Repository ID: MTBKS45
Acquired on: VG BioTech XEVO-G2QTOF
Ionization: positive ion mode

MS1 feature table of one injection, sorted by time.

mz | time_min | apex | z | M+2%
187.130 | 10.97 | 7.7e2 | - | -
391.282 | 10.97 | 4.5e2 | - | -
319.299 | 10.97 | 3.8e2 | - | -
219.173 | 10.97 | 3.5e2 | - | -
205.087 | 10.97 | 3.5e2 | - | -
428.342 | 10.97 | 3.3e2 | - | -
114.092 | 10.97 | 7.5e2 | - | -
133.086 | 10.97 | 5.1e2 | - | -
421.348 | 10.97 | 4.2e2 | - | -
163.113 | 10.98 | 5.6e2 | - | -
184.169 | 10.98 | 4.0e2 | - | -
584.474 | 10.98 | 3.5e2 | - | -
557.448 | 10.98 | 5.1e2 | - | -
212.166 | 10.98 | 4.8e2 | - | -
513.413 | 10.98 | 4.1e2 | - | -
130.159 | 10.98 | 4.0e2 | - | -
195.138 | 10.98 | 3.5e2 | - | -
658.513 | 10.98 | 5.2e2 | - | -
341.213 | 10.98 | 3.3e2 | - | -
198.185 | 10.98 | 7.3e2 | - | -
391.286 | 10.98 | 4.1e2 | - | -
483.410 | 10.98 | 3.7e2 | - | -
252.221 | 10.98 | 3.4e2 | - | -
495.389 | 10.98 | 4.9e2 | - | -
633.416 | 10.98 | 3.4e2 | - | -
617.414 | 10.99 | 5.4e2 | - | -
399.250 | 10.99 | 3.3e2 | - | -
614.489 | 10.99 | 7.0e2 | 1 | -
237.149 | 10.99 | 4.6e2 | - | -
336.321 | 10.99 | 4.5e2 | - | -
133.083 | 10.99 | 4.4e2 | - | -
233.158 | 10.99 | 3.3e2 | - | -
251.186 | 10.99 | 7.3e2 | - | -
527.436 | 10.99 | 4.9e2 | - | -
130.161 | 10.99 | 3.9e2 | - | -
125.060 | 10.99 | 5.6e2 | - | -
422.363 | 10.99 | 4.4e2 | - | -
317.212 | 10.99 | 4.0e2 | - | -
150.027 | 10.99 | 3.4e2 | - | -
251.047 | 10.99 | 8.2e2 | - | -
315.198 | 10.99 | 6.1e2 | - | -
614.479 | 10.99 | 6.0e2 | - | -
183.151 | 10.99 | 4.5e2 | - | -
417.277 | 10.99 | 4.0e2 | - | -
407.253 | 11.00 | 6.0e2 | - | -
436.291 | 11.00 | 4.5e2 | - | -
197.118 | 11.00 | 4.5e2 | - | -
341.211 | 11.00 | 4.5e2 | - | -
242.249 | 11.00 | 4.2e2 | - | -
661.416 | 11.00 | 4.4e2 | - | -
299.201 | 11.00 | 3.6e2 | - | -
380.336 | 11.00 | 7.5e2 | - | -
598.491 | 11.00 | 3.5e2 | - | -
85.076 | 11.01 | 7.0e2 | - | -
333.300 | 11.01 | 7.0e2 | - | -
445.121 | 11.01 | 6.4e2 | 1 | -
527.429 | 11.01 | 5.2e2 | - | -
571.464 | 11.01 | 3.7e2 | - | -
124.088 | 11.01 | 3.5e2 | - | -
616.402 | 11.01 | 7.3e2 | - | -
151.097 | 11.01 | 7.2e2 | - | -
394.356 | 11.01 | 5.3e2 | - | -
408.336 | 11.01 | 5.3e2 | - | -
283.261 | 11.01 | 4.2e2 | - | -
422.346 | 11.01 | 3.4e2 | - | -
199.181 | 11.01 | 4.7e2 | - | -
195.123 | 11.01 | 4.2e2 | - | -
381.343 | 11.01 | 3.4e2 | - | -
466.398 | 11.02 | 6.6e2 | - | -
364.334 | 11.02 | 6.2e2 | - | -
702.542 | 11.02 | 4.8e2 | - | -
333.303 | 11.02 | 7.8e2 | - | -
554.465 | 11.02 | 6.5e2 | - | -
174.127 | 11.02 | 5.9e2 | - | -
364.351 | 11.02 | 4.9e2 | - | -
130.159 | 11.02 | 6.0e2 | - | -
468.397 | 11.02 | 3.8e2 | - | -
391.275 | 11.02 | 3.5e2 | - | -
190.958 | 11.02 | 6.6e2 | - | -
658.512 | 11.02 | 5.1e2 | - | -
279.092 | 11.03 | 7.8e2 | - | -
289.253 | 11.03 | 3.7e2 | - | -
466.376 | 11.03 | 3.6e2 | - | -
200.199 | 11.03 | 3.3e2 | - | -
113.108 | 11.03 | 7.4e2 | - | -
124.088 | 11.03 | 4.2e2 | - | -
512.413 | 11.03 | 3.9e2 | - | -
378.331 | 11.03 | 5.5e2 | - | -
598.488 | 11.03 | 7.2e2 | - | -
279.094 | 11.04 | 7.9e2 | - | -
125.061 | 11.04 | 3.9e2 | - | -
279.159 | 11.04 | 3.7e2 | - | -
103.957 | 11.04 | 3.6e2 | - | -
339.343 | 11.04 | 4.7e2 | - | -
191.179 | 11.04 | 4.6e2 | - | -
509.408 | 11.04 | 3.9e2 | - | -
382.245 | 11.04 | 7.7e2 | 1 | -
598.396 | 11.04 | 5.3e2 | - | -
663.415 | 11.04 | 3.9e2 | - | -
631.416 | 11.04 | 3.7e2 | - | -
407.256 | 11.04 | 7.3e2 | - | -
645.413 | 11.04 | 4.8e2 | - | -
643.401 | 11.04 | 4.0e2 | - | -
397.235 | 11.04 | 3.7e2 | - | -
647.394 | 11.04 | 3.5e2 | - | -
633.418 | 11.04 | 7.6e2 | 1 | -
237.148 | 11.04 | 4.8e2 | - | -
251.185 | 11.05 | 6.3e2 | - | -
182.191 | 11.05 | 5.3e2 | - | -
597.388 | 11.05 | 5.3e2 | - | -
422.357 | 11.05 | 4.4e2 | - | -
399.259 | 11.05 | 3.3e2 | - | -
587.409 | 11.05 | 6.0e2 | - | -
149.927 | 11.05 | 3.7e2 | - | -
199.179 | 11.05 | 3.7e2 | - | -
221.154 | 11.05 | 3.5e2 | - | -
233.153 | 11.05 | 7.6e2 | 1 | -
645.418 | 11.05 | 7.5e2 | - | -
382.318 | 11.05 | 6.6e2 | - | -
439.387 | 11.05 | 4.5e2 | - | -
317.209 | 11.05 | 5.2e2 | 1 | -
408.262 | 11.05 | 4.1e2 | - | -
237.150 | 11.05 | 3.7e2 | - | -
167.107 | 11.05 | 8.4e2 | - | -
581.398 | 11.05 | 6.3e2 | 1 | -
632.402 | 11.05 | 6.1e2 | - | -
341.216 | 11.05 | 4.7e2 | - | -
250.157 | 11.05 | 4.2e2 | - | -
634.414 | 11.05 | 4.0e2 | - | -
124.086 | 11.05 | 3.3e2 | - | -
527.438 | 11.06 | 7.7e2 | - | -
289.180 | 11.06 | 5.9e2 | - | -
299.200 | 11.06 | 4.7e2 | - | -
142.099 | 11.06 | 4.0e2 | - | -
613.390 | 11.06 | 5.5e2 | 1 | -
291.197 | 11.06 | 3.6e2 | - | -
487.362 | 11.06 | 3.3e2 | - | -
597.395 | 11.06 | 7.4e2 | - | -
496.416 | 11.06 | 5.1e2 | 1 | -
316.202 | 11.06 | 4.6e2 | - | -
443.331 | 11.06 | 3.5e2 | - | -
631.397 | 11.06 | 6.1e2 | - | -
174.128 | 11.06 | 6.8e2 | - | -
300.289 | 11.06 | 5.0e2 | - | -
555.470 | 11.06 | 5.0e2 | - | -
279.094 | 11.06 | 7.6e2 | - | -
378.333 | 11.06 | 4.8e2 | - | -
183.147 | 11.07 | 4.0e2 | - | -
167.110 | 11.07 | 3.5e2 | - | -
147.932 | 11.07 | 7.5e2 | - | -
190.955 | 11.07 | 4.4e2 | - | -
510.405 | 11.07 | 4.3e2 | - | -
251.188 | 11.07 | 5.2e2 | - | -
382.241 | 11.07 | 5.3e2 | - | -
139.123 | 11.07 | 7.1e2 | - | -
408.363 | 11.07 | 5.2e2 | - | -
354.288 | 11.08 | 4.5e2 | - | -
496.423 | 11.08 | 3.7e2 | - | -
338.339 | 11.08 | 7.4e2 | - | -
251.184 | 11.08 | 6.9e2 | - | -
439.380 | 11.08 | 6.0e2 | - | -
114.092 | 11.08 | 5.0e2 | - | -
130.158 | 11.08 | 4.4e2 | - | -
382.246 | 11.08 | 4.6e2 | - | -
465.373 | 11.08 | 5.4e2 | - | -
103.132 | 11.08 | 4.3e2 | - | -
190.959 | 11.08 | 5.6e2 | - | -
407.259 | 11.08 | 4.8e2 | - | -
361.234 | 11.09 | 6.6e2 | - | -
362.243 | 11.09 | 3.4e2 | - | -
658.505 | 11.09 | 3.8e2 | - | -
124.087 | 11.09 | 3.8e2 | - | -
361.238 | 11.09 | 7.2e2 | - | -
452.388 | 11.09 | 5.5e2 | - | -
399.307 | 11.09 | 3.3e2 | - | -
406.294 | 11.09 | 7.4e2 | - | -
315.198 | 11.09 | 5.5e2 | 1 | -
151.096 | 11.09 | 4.7e2 | - | -
341.211 | 11.10 | 3.8e2 | - | -
113.111 | 11.10 | 3.4e2 | - | -
483.403 | 11.10 | 4.1e2 | - | -
103.954 | 11.10 | 3.9e2 | - | -
354.282 | 11.10 | 3.7e2 | - | -
207.162 | 11.10 | 7.5e2 | - | -
88.078 | 11.10 | 3.8e2 | - | -
382.316 | 11.10 | 6.8e2 | - | -
103.957 | 11.10 | 5.7e2 | - | -
555.460 | 11.10 | 5.1e2 | - | -
527.439 | 11.10 | 4.3e2 | - | -
190.957 | 11.11 | 7.3e2 | - | -
282.279 | 11.11 | 3.4e2 | - | -
527.432 | 11.12 | 5.5e2 | - | -
555.466 | 11.12 | 5.0e2 | - | -
511.445 | 11.12 | 7.1e2 | - | -
88.075 | 11.12 | 3.3e2 | - | -
102.092 | 11.12 | 6.0e2 | - | -
252.219 | 11.12 | 5.3e2 | - | -
151.097 | 11.12 | 4.0e2 | - | -
496.421 | 11.12 | 3.8e2 | - | -
465.378 | 11.13 | 4.8e2 | - | -
614.476 | 11.13 | 3.3e2 | - | -
483.407 | 11.13 | 4.5e2 | - | -
199.183 | 11.13 | 3.3e2 | - | -
600.414 | 11.13 | 3.3e2 | - | -
511.434 | 11.13 | 5.9e2 | 1 | -
583.415 | 11.13 | 3.3e2 | - | -
181.121 | 11.13 | 4.7e2 | - | -
452.392 | 11.14 | 5.3e2 | 1 | -
378.358 | 11.14 | 7.6e2 | 1 | -
333.303 | 11.14 | 5.7e2 | - | -
378.331 | 11.14 | 4.1e2 | - | -
157.134 | 11.14 | 3.6e2 | - | -
482.402 | 11.14 | 8.3e2 | - | -
614.482 | 11.15 | 3.6e2 | - | -
526.443 | 11.15 | 3.3e2 | - | -
251.186 | 11.15 | 7.8e2 | - | -
382.310 | 11.16 | 3.9e2 | - | -
279.094 | 11.16 | 7.3e2 | - | -
339.343 | 11.16 | 3.7e2 | - | -
139.122 | 11.17 | 5.9e2 | - | -
382.319 | 11.17 | 5.2e2 | - | -
124.086 | 11.17 | 3.6e2 | - | -
183.148 | 11.17 | 3.4e2 | - | -
88.076 | 11.17 | 3.7e2 | - | -
623.270 | 11.17 | 3.4e2 | - | -
526.432 | 11.18 | 4.8e2 | - | -
252.218 | 11.18 | 4.0e2 | - | -
808.548 | 11.18 | 3.8e2 | - | -
391.285 | 11.18 | 3.9e2 | - | -
181.122 | 11.18 | 4.7e2 | - | -
570.466 | 11.18 | 4.3e2 | - | -
438.381 | 11.18 | 3.7e2 | - | -
583.439 | 11.19 | 4.5e2 | - | -
615.414 | 11.19 | 7.5e2 | - | -
511.433 | 11.19 | 4.2e2 | - | -
598.489 | 11.19 | 4.0e2 | - | -
315.195 | 11.19 | 3.5e2 | - | -
583.431 | 11.19 | 4.8e2 | - | -
252.216 | 11.19 | 3.7e2 | - | -
482.399 | 11.19 | 6.0e2 | - | -
421.354 | 11.19 | 5.3e2 | - | -
1241.529 | 11.20 | 5.7e2 | 1 | 25
182.187 | 11.20 | 3.4e2 | - | -
623.280 | 11.20 | 6.6e2 | - | -
615.396 | 11.20 | 5.8e2 | - | -
190.960 | 11.20 | 4.7e2 | - | -
182.191 | 11.20 | 5.0e2 | - | -
382.316 | 11.21 | 5.7e2 | - | -
147.933 | 11.21 | 4.5e2 | - | -
378.357 | 11.21 | 5.5e2 | - | -
808.562 | 11.21 | 3.6e2 | - | -
114.091 | 11.21 | 4.5e2 | - | -
354.284 | 11.21 | 3.5e2 | - | -
279.095 | 11.22 | 6.8e2 | - | -
103.133 | 11.22 | 4.7e2 | - | -
482.406 | 11.22 | 4.0e2 | - | -
229.144 | 11.22 | 3.6e2 | - | -
273.163 | 11.22 | 4.0e2 | - | -
609.268 | 11.23 | 5.1e2 | 1 | -
88.077 | 11.23 | 3.3e2 | - | -
466.411 | 11.23 | 5.9e2 | - | -
130.160 | 11.23 | 4.8e2 | - | -
252.219 | 11.23 | 4.0e2 | - | -
599.409 | 11.23 | 7.8e2 | - | -
422.392 | 11.23 | 4.5e2 | - | -
247.242 | 11.23 | 4.4e2 | - | -
109.101 | 11.24 | 3.7e2 | - | -
155.106 | 11.24 | 3.4e2 | - | -
623.285 | 11.24 | 4.2e2 | - | -
537.173 | 11.24 | 3.6e2 | - | -
102.092 | 11.24 | 4.5e2 | - | -
85.077 | 11.24 | 4.0e2 | - | -
583.436 | 11.25 | 4.6e2 | - | -
103.132 | 11.25 | 4.5e2 | - | -
422.383 | 11.25 | 4.7e2 | - | -
536.168 | 11.25 | 5.1e2 | - | -
808.561 | 11.25 | 4.2e2 | - | -
510.427 | 11.25 | 4.4e2 | - | -
599.406 | 11.26 | 6.4e2 | 1 | -
620.264 | 11.26 | 3.5e2 | - | -
252.216 | 11.26 | 5.1e2 | - | -
599.418 | 11.26 | 4.0e2 | - | -
615.410 | 11.26 | 3.9e2 | - | -
273.168 | 11.26 | 3.8e2 | - | -
381.243 | 11.26 | 3.7e2 | - | -
354.337 | 11.27 | 3.3e2 | 1 | -
256.266 | 11.27 | 3.3e2 | - | -
251.187 | 11.28 | 6.3e2 | - | -
188.957 | 11.28 | 5.0e2 | - | -
229.141 | 11.28 | 5.0e2 | - | -
237.171 | 11.28 | 3.5e2 | - | -
870.561 | 11.28 | 3.5e2 | - | -
273.164 | 11.28 | 4.2e2 | - | -
149.930 | 11.29 | 4.5e2 | - | -
510.436 | 11.29 | 3.8e2 | - | -
149.931 | 11.29 | 6.7e2 | - | -
466.410 | 11.29 | 4.3e2 | - | -
621.265 | 11.29 | 4.3e2 | - | -
871.561 | 11.29 | 4.4e2 | - | -
870.572 | 11.29 | 3.4e2 | - | -
252.220 | 11.29 | 4.6e2 | - | -
870.557 | 11.30 | 4.2e2 | - | -
229.140 | 11.30 | 4.6e2 | - | -
170.095 | 11.31 | 5.7e2 | - | -
85.077 | 11.31 | 4.6e2 | - | -
273.168 | 11.31 | 4.1e2 | - | -
251.185 | 11.31 | 8.0e2 | 1 | -
271.278 | 11.31 | 6.4e2 | - | -
271.275 | 11.32 | 8.4e2 | 1 | -
422.386 | 11.32 | 4.5e2 | - | -
103.131 | 11.32 | 4.3e2 | - | -
510.441 | 11.33 | 4.0e2 | - | -
382.315 | 11.33 | 7.0e2 | - | -
174.127 | 11.33 | 3.6e2 | - | -
149.025 | 11.33 | 4.0e2 | - | -
102.092 | 11.33 | 5.5e2 | - | -
615.395 | 11.34 | 3.3e2 | - | -
188.955 | 11.35 | 4.6e2 | - | -
251.186 | 11.35 | 7.1e2 | - | -
479.281 | 11.35 | 4.7e2 | - | -
870.559 | 11.35 | 4.7e2 | - | -
381.242 | 11.36 | 5.5e2 | - | -
615.408 | 11.36 | 5.3e2 | - | -
661.409 | 11.36 | 4.0e2 | 1 | -
600.419 | 11.36 | 5.1e2 | - | -
114.092 | 11.36 | 3.3e2 | - | -
181.123 | 11.36 | 3.4e2 | - | -
229.142 | 11.37 | 6.7e2 | - | -
130.160 | 11.37 | 4.8e2 | - | -
103.132 | 11.37 | 4.8e2 | - | -
540.437 | 11.37 | 3.4e2 | - | -
147.932 | 11.37 | 6.7e2 | - | -
252.218 | 11.37 | 4.5e2 | - | -
251.188 | 11.38 | 6.8e2 | - | -
466.416 | 11.38 | 3.5e2 | - | -
188.959 | 11.38 | 5.9e2 | - | -
480.423 | 11.39 | 8.1e2 | - | -
554.464 | 11.39 | 3.4e2 | - | -
187.127 | 11.39 | 3.3e2 | - | -
452.394 | 11.39 | 5.3e2 | - | -
391.341 | 11.39 | 4.1e2 | - | -
457.355 | 11.39 | 3.9e2 | - | -
480.431 | 11.39 | 7.9e2 | - | -
392.373 | 11.39 | 3.9e2 | - | -
496.427 | 11.39 | 3.9e2 | - | -
430.408 | 11.39 | 4.5e2 | - | -
510.438 | 11.40 | 4.5e2 | - | -
872.578 | 11.40 | 4.1e2 | - | -
174.126 | 11.40 | 5.1e2 | - | -
382.316 | 11.40 | 6.5e2 | - | -
870.569 | 11.41 | 4.8e2 | - | -
382.320 | 11.41 | 4.5e2 | - | -
423.303 | 11.41 | 3.6e2 | - | -
429.410 | 11.41 | 7.0e2 | - | -
422.385 | 11.41 | 4.0e2 | - | -
871.557 | 11.41 | 5.0e2 | - | -
279.094 | 11.42 | 8.1e2 | - | -
88.076 | 11.45 | 5.9e2 | - | -
871.569 | 11.45 | 4.8e2 | - | -
124.087 | 11.45 | 3.7e2 | - | -
170.097 | 11.45 | 5.3e2 | - | -
381.242 | 11.45 | 5.9e2 | - | -
174.128 | 11.45 | 5.4e2 | - | -
615.408 | 11.45 | 4.5e2 | - | -
273.167 | 11.45 | 8.0e2 | - | -
406.324 | 11.45 | 3.5e2 | - | -
479.283 | 11.46 | 4.4e2 | - | -
422.306 | 11.46 | 4.4e2 | - | -
252.215 | 11.46 | 5.5e2 | - | -
130.160 | 11.46 | 3.5e2 | - | -
149.024 | 11.47 | 3.8e2 | - | -
207.158 | 11.47 | 6.9e2 | - | -
245.116 | 11.47 | 4.5e2 | - | -
429.400 | 11.47 | 4.0e2 | - | -
130.160 | 11.48 | 4.3e2 | - | -
252.218 | 11.48 | 4.4e2 | - | -
207.160 | 11.48 | 7.6e2 | - | -
422.304 | 11.48 | 3.6e2 | - | -
406.330 | 11.50 | 3.4e2 | - | -
279.091 | 11.51 | 7.0e2 | 1 | -
207.158 | 11.51 | 6.1e2 | - | -
139.126 | 11.51 | 3.5e2 | - | -
645.250 | 11.52 | 5.1e2 | - | -
182.192 | 11.52 | 4.2e2 | - | -
629.276 | 11.52 | 3.9e2 | - | -
655.272 | 11.52 | 3.8e2 | - | -
124.087 | 11.52 | 3.4e2 | - | -
645.244 | 11.53 | 4.9e2 | - | -
182.189 | 11.53 | 3.7e2 | - | -
88.077 | 11.53 | 4.8e2 | - | -
1212.563 | 11.53 | 3.7e2 | - | -
651.278 | 11.54 | 4.2e2 | - | -
567.420 | 11.54 | 4.9e2 | - | -
215.129 | 11.54 | 3.7e2 | - | -
85.077 | 11.55 | 6.2e2 | - | -
279.092 | 11.56 | 6.7e2 | - | -
245.115 | 11.56 | 3.4e2 | - | -
251.185 | 11.56 | 7.1e2 | - | -
103.131 | 11.57 | 5.6e2 | - | -
259.150 | 11.57 | 3.6e2 | - | -
